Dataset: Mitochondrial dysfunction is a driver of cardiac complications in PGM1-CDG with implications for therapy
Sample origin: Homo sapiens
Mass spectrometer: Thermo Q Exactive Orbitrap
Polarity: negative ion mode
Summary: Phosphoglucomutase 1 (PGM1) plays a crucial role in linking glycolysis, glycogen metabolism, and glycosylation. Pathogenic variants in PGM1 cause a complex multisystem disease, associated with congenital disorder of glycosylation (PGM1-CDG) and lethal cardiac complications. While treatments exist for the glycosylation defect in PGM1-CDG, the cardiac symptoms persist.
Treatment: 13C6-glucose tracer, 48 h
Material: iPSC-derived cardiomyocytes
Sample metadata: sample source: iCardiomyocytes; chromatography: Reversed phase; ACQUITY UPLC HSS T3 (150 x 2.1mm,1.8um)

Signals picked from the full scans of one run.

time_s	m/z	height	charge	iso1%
2026	115.921	1.6e7	-	-
2028	75.009	9.9e5	-	-
2029	87.045	1.6e7	-	-
2030	408.348	8.0e5	1	25
2032	453.370	5.4e5	1	25
2033	141.017	9.1e6	-	-
2034	130.944	9.1e6	-	-
2034	75.009	7.7e5	-	-
2034	158.119	6.2e6	-	-
2037	141.017	9.4e6	-	-
2038	542.454	5.6e5	-	-
2039	141.017	1.1e7	-	-
2039	130.944	9.4e6	-	-
2044	115.921	1.7e7	-	-
2044	87.045	1.6e7	-	-
2044	141.017	1.4e7	-	-
2045	87.045	1.5e7	-	-
2047	594.486	1.2e6	-	-
2047	554.446	5.3e5	1	37
2047	650.420	5.9e5	1	48
2051	578.491	4.9e6	1	38
2051	158.119	5.7e6	-	-
2053	158.119	6.0e6	-	-
2053	103.040	2.5e6	-	-
2053	87.009	2.2e6	-	-
2053	101.024	1.7e6	-	-
2053	145.014	7.9e5	-	-
2054	87.045	1.6e7	-	-
2055	234.976	2.6e6	1	7
2056	96.960	1.3e6	-	-
2059	169.017	9.3e5	-	-
2061	236.971	9.9e5	-	-
2061	308.147	7.9e5	-	-
2062	96.970	7.8e5	-	-
2065	87.045	1.4e7	-	-
2065	155.002	9.2e5	-	-
2066	75.009	1.4e6	-	-
2066	242.212	7.4e5	-	-
2067	130.944	1.0e7	-	-
2068	240.121	5.4e5	-	-
2068	316.978	6.9e5	-	-
2069	113.022	5.4e6	1	4
2069	141.014	5.3e5	-	-
2070	116.929	5.7e6	-	-
2070	99.006	1.7e6	-	-
2070	169.012	9.5e5	-	-
2070	218.986	8.3e5	-	-
2070	176.976	5.3e5	-	-
2072	246.981	1.3e6	-	-
2072	185.043	1.1e6	-	-
2072	204.971	9.5e5	-	-
2072	166.994	6.4e5	-	-
2072	195.025	6.2e5	-	-
2072	87.045	1.3e7	-	-
2072	130.944	1.2e7	1	1
2072	127.001	9.2e6	-	-
2072	181.009	4.3e6	-	-
2073	116.921	2.8e6	-	-
2073	157.012	7.3e5	-	-
2073	112.986	7.0e5	-	-
2073	171.028	5.9e5	-	-
2073	246.981	1.5e6	-	-
2073	235.017	1.4e6	-	-
2073	221.002	6.1e5	-	-
2073	249.033	5.9e5	-	-
2073	275.009	5.8e5	-	-
2074	169.048	4.3e6	1	7
2074	288.989	5.4e5	-	-
2074	116.973	5.3e5	-	-
2074	328.984	5.0e5	-	-
2074	291.043	5.0e5	-	-
2074	361.009	4.8e5	-	-
2075	87.045	1.2e7	-	-
2075	303.004	2.0e6	1	8
2075	248.997	1.5e6	1	6
2075	317.020	1.4e6	1	9
2076	263.012	7.5e6	1	7
2076	345.014	6.6e6	1	9
2076	277.028	3.0e6	1	7
2076	251.051	1.8e6	-	-
2076	330.999	1.8e6	1	8
2076	333.054	1.2e6	-	-
2076	359.030	1.0e6	1	12
2076	385.007	8.3e5	-	-
2076	413.003	8.0e5	-	-
2076	443.013	7.5e5	-	-
2076	501.019	6.4e5	1	17
2076	441.034	5.2e5	-	-
2076	373.046	5.0e5	-	-
2076	471.009	4.9e5	-	-
2076	583.023	6.9e5	1	16
2076	665.025	5.1e5	1	18
2077	209.004	3.0e6	-	-
2077	130.944	1.1e7	-	-
2077	127.001	1.0e7	-	-
2077	143.021	1.6e6	-	-
2077	403.021	7.6e5	-	-
2079	373.010	3.4e6	1	11
2079	427.019	3.2e6	1	11
2079	224.023	2.2e6	1	21
2079	497.061	6.9e5	-	-
2079	307.026	4.9e5	-	-
2080	469.029	8.8e6	1	13
2080	291.007	4.6e6	-	-
2080	633.036	1.9e6	1	19
2080	455.013	1.8e6	-	-
2080	485.024	1.8e6	1	16
2080	567.028	1.6e6	-	-
2080	509.022	1.0e6	1	15
2080	649.030	9.8e5	1	17
2080	415.057	8.8e5	1	15
2080	551.033	3.7e6	1	18
2080	715.038	1.0e6	-	-
2080	537.017	9.9e5	1	15
2080	731.032	7.2e5	1	20
2081	127.001	8.2e6	-	-
2081	619.020	5.5e5	-	-
2083	306.026	2.8e6	-	-
2083	87.045	1.1e7	-	-
2083	127.001	9.1e6	-	-
2092	130.944	8.4e6	-	-
2095	119.035	2.5e6	-	-
2096	127.001	6.0e6	-	-
2096	320.996	5.1e5	-	-
2097	398.981	6.3e5	-	-
2098	87.045	8.6e6	-	-
2098	119.035	3.1e6	-	-
2098	447.034	6.8e5	1	18
2098	115.921	1.5e7	-	-
2099	365.031	1.1e6	1	12
2100	115.921	1.7e7	-	-
2100	201.025	1.2e7	1	6
2100	283.028	3.1e6	1	9
2100	187.010	7.6e5	-	-
2101	156.991	1.5e6	-	-
2101	202.026	1.4e6	-	-
2102	217.003	8.0e6	-	-
2102	232.975	7.9e6	-	-
2102	399.979	7.9e5	-	-
2102	481.983	5.3e5	1	11
2104	115.921	1.1e7	-	-
2106	381.009	4.9e5	-	-
2107	87.045	8.0e6	-	-
2108	303.986	5.8e5	-	-
2111	345.996	5.5e5	-	-
2111	299.005	2.3e6	1	9
2112	235.998	2.0e6	1	7
2114	263.993	7.2e6	1	7
2115	249.978	5.3e6	1	2
2115	221.983	4.3e6	-	-
2115	314.978	1.8e6	-	-
2115	231.978	8.8e5	1	6
2115	189.980	5.5e5	-	-
2115	230.980	1.2e6	-	-
2117	207.967	2.7e6	1	5
2117	218.006	1.3e6	-	-
2117	233.976	5.0e5	-	-
2120	291.988	1.8e6	-	-
2120	218.960	9.1e5	-	-
2120	235.963	7.0e5	1	13
2120	201.957	6.5e5	-	-
2120	390.964	4.9e5	-	-
2121	119.035	3.1e6	-	-
2121	393.962	7.7e5	-	-
2121	392.964	4.8e5	-	-
2123	87.045	6.4e6	-	-
2124	236.971	7.9e6	-	-
2124	116.929	4.3e6	-	-
2125	158.939	6.4e6	-	-
2125	87.045	5.9e6	-	-
2125	119.035	3.1e6	-	-
2125	202.987	1.2e6	-	-
2127	119.035	2.7e6	-	-
2132	87.045	6.0e6	-	-
2139	119.035	2.7e6	-	-
2139	130.944	4.6e6	-	-
2142	87.045	5.2e6	-	-
2142	130.944	4.6e6	-	-
2143	119.035	3.0e6	-	-
2148	115.921	1.2e7	-	-
2148	119.035	2.7e6	-	-
2149	235.979	7.6e5	-	-
2150	115.921	9.3e6	-	-
2152	87.045	4.8e6	-	-
2153	115.921	1.2e7	-	-
2153	236.971	8.2e6	-	-
2154	119.035	2.9e6	-	-
2154	87.045	4.7e6	-	-
2158	87.045	4.6e6	-	-
2159	115.921	1.1e7	-	-
2159	130.944	4.7e6	-	-
2162	119.035	2.9e6	-	-
2162	236.971	8.6e6	-	-
2162	116.929	6.0e6	-	-
2164	221.958	1.8e6	-	-
2166	115.921	1.0e7	-	-
2166	130.944	4.3e6	-	-
2169	115.921	9.3e6	-	-
2169	236.971	7.9e6	-	-
2169	119.035	2.8e6	-	-
2173	116.929	6.0e6	-	-
2174	119.035	2.7e6	-	-
2175	141.017	1.6e7	-	-
2175	116.929	6.0e6	-	-
2175	221.958	1.8e6	-	-
2175	130.944	4.2e6	-	-
2175	87.045	4.0e6	-	-
2176	254.371	7.5e5	-	-
2177	115.921	9.8e6	-	-
2178	130.944	4.1e6	-	-
2179	115.921	9.6e6	-	-
2179	254.371	6.9e5	-	-
2180	130.944	4.2e6	-	-
2180	119.035	3.2e6	-	-
2182	254.371	6.8e5	-	-
2183	130.944	4.2e6	-	-
2184	115.921	9.7e6	-	-
2186	141.017	1.5e7	-	-
2186	115.921	9.7e6	-	-
2186	116.929	6.6e6	-	-
2192	116.929	6.7e6	-	-
2192	254.371	6.7e5	-	-
2201	141.017	1.5e7	-	-
2201	115.921	1.0e7	-	-
2201	254.371	6.2e5	-	-
2202	130.944	3.7e6	-	-
2203	119.035	3.2e6	-	-
2205	235.979	5.9e5	-	-
2207	115.921	8.3e6	-	-
2209	141.017	1.5e7	-	-
2209	236.971	8.5e6	-	-
2212	119.035	3.1e6	-	-
2213	141.017	1.3e7	-	-
2215	119.035	2.7e6	-	-
2216	235.979	6.2e5	-	-
2217	119.035	2.6e6	-	-
